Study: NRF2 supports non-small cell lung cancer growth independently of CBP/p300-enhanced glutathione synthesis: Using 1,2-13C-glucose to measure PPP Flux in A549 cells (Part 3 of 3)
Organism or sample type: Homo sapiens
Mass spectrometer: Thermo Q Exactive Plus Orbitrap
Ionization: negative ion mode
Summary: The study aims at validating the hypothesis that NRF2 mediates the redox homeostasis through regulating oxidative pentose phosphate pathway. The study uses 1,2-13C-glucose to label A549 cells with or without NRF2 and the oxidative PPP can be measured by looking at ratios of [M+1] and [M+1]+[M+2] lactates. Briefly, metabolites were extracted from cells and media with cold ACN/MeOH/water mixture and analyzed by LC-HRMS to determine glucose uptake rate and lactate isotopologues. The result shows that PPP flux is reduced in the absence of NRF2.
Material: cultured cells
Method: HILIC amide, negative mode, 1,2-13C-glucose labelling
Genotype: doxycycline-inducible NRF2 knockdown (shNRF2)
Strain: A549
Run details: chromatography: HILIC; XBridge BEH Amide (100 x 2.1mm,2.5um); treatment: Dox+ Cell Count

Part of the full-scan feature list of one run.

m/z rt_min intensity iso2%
550.615 4.45 4.2e5 -
370.011 4.45 4.1e5 -
137.759 4.45 3.0e5 -
304.852 4.45 1.3e6 -
158.938 4.45 8.4e5 -
222.912 4.45 7.5e5 -
91.030 4.45 6.0e5 -
469.001 4.46 8.8e5 -
294.983 4.46 4.8e5 -
68.781 4.46 4.6e5 -
784.030 4.46 3.0e5 -
77.893 4.46 3.4e5 -
879.045 4.46 1.0e6 -
249.976 4.46 4.0e5 -
626.115 4.47 6.9e5 -
179.037 4.47 6.5e5 -
380.106 4.47 3.2e6 -
462.109 4.47 2.3e6 -
544.112 4.47 1.3e6 -
703.028 4.48 4.0e5 -
114.935 4.48 4.0e5 -
331.050 4.48 7.6e5 -
284.087 4.48 6.8e5 -
495.057 4.48 6.8e5 -
551.457 4.48 3.9e5 -
256.044 4.49 1.4e6 -
384.151 4.49 4.9e5 -
278.026 4.49 3.9e6 -
637.081 4.49 3.4e6 -
360.029 4.49 2.7e6 -
127.050 4.49 2.1e6 -
719.084 4.49 1.8e6 -
524.036 4.49 1.6e6 -
442.032 4.49 1.5e6 -
413.053 4.49 1.5e6 -
313.113 4.49 1.5e6 -
386.993 4.49 9.3e5 -
167.043 4.49 8.9e5 -
249.047 4.49 6.4e5 -
577.059 4.49 5.6e5 -
